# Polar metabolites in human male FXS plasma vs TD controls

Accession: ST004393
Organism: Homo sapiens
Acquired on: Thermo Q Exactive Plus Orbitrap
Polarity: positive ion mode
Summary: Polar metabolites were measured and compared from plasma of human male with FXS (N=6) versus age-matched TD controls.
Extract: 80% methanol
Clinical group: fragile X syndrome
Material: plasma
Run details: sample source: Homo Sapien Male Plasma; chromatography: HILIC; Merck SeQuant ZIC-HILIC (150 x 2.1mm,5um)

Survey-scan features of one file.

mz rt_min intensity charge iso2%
88.076 0.17 4.2e6 - -
168.069 0.17 3.5e6 - -
168.069 0.36 3.4e6 - -
90.092 0.36 7.8e5 - -
95.061 0.44 6.9e5 - -
168.069 0.60 3.4e6 - -
88.076 0.63 4.2e6 - -
90.092 0.63 6.5e5 - -
90.092 0.75 7.6e5 - -
168.069 0.77 3.2e6 - -
130.159 0.87 1.1e7 1 -
88.076 0.87 4.6e6 - -
95.061 0.87 7.8e5 - -
168.069 0.94 3.3e6 - -
105.102 1.30 2.8e6 - -
168.069 1.45 3.0e6 - -
95.061 1.52 7.5e5 - -
88.076 1.55 4.6e6 - -
88.076 1.64 4.4e6 - -
237.196 1.67 8.8e5 1 -
619.490 1.79 1.6e6 1 -
617.475 1.79 1.3e6 1 -
561.487 1.81 9.0e5 1 -
592.493 1.81 8.4e5 1 -
279.231 1.83 6.2e6 1 -
577.482 1.83 4.1e6 1 -
281.247 1.83 3.6e6 1 -
299.258 1.83 3.2e6 1 -
595.492 1.83 2.8e6 1 -
575.466 1.83 2.8e6 1 -
612.519 1.83 1.5e6 1 -
559.472 1.83 1.5e6 1 -
579.498 1.83 1.4e6 1 -
317.268 1.83 1.3e6 1 -
297.242 1.83 1.3e6 1 -
263.236 1.83 1.3e6 1 -
593.477 1.83 1.1e6 1 -
557.456 1.83 1.0e6 1 -
597.508 1.83 8.5e5 1 -
610.503 1.83 8.4e5 1 -
573.451 1.83 8.4e5 1 -
277.216 1.83 8.4e5 1 -
523.436 1.83 7.4e5 1 -
614.535 1.83 6.9e5 1 -
91.055 1.83 6.7e5 - -
663.452 1.83 6.1e5 1 -
519.404 1.86 8.8e5 1 -
430.380 1.86 8.1e5 1 -
207.174 1.86 6.5e5 - -
521.420 1.88 2.2e6 1 -
485.289 1.88 1.3e6 1 -
533.279 1.88 1.1e6 1 -
493.388 1.88 7.2e5 1 -
610.183 1.88 6.7e5 - -
223.169 1.88 6.6e5 - -
539.430 1.88 6.4e5 1 -
782.568 1.90 4.6e7 1 -
784.583 1.90 2.8e7 1 -
786.599 1.90 2.4e7 1 13
810.599 1.90 1.5e7 1 24
808.583 1.90 1.1e7 1 -
806.568 1.90 1.0e7 1 -
780.552 1.90 3.7e6 1 -
768.588 1.90 3.6e6 1 -
794.604 1.90 3.4e6 1 -
469.388 1.90 3.0e6 1 6
86.952 1.90 2.5e6 - -
766.573 1.90 2.2e6 1 -
84.396 1.90 2.0e6 1 -
834.599 1.90 1.7e6 1 -
87.176 1.90 1.2e6 - -
502.316 1.90 1.2e6 1 -
836.614 1.90 1.1e6 1 -
251.200 1.90 1.1e6 1 -
87.063 1.90 1.1e6 - -
792.588 1.90 1.1e6 1 -
832.583 1.90 1.1e6 1 -
465.357 1.90 9.4e5 1 -
796.582 1.90 7.8e5 1 -
406.081 1.90 5.6e5 1 33
87.287 1.90 5.5e5 - -
758.568 1.93 8.1e7 1 22
585.270 1.93 1.6e7 1 8
84.285 1.93 4.4e6 - -
299.138 1.93 3.6e6 1 -
756.553 1.93 3.5e6 1 -
772.583 1.93 1.4e6 1 26
744.589 1.93 1.4e6 - -
742.573 1.93 1.4e6 1 -
467.373 1.93 1.2e6 1 -
84.284 1.93 1.2e6 - -
536.165 1.93 8.6e5 1 33
744.552 1.93 7.9e5 1 -
447.346 1.93 6.4e5 1 19
84.509 1.93 5.7e5 - -
393.285 1.95 3.4e6 1 -
376.259 1.95 2.2e6 1 -
665.244 1.95 1.5e6 1 10
730.537 1.95 1.2e6 1 -
584.262 1.95 6.9e5 - -
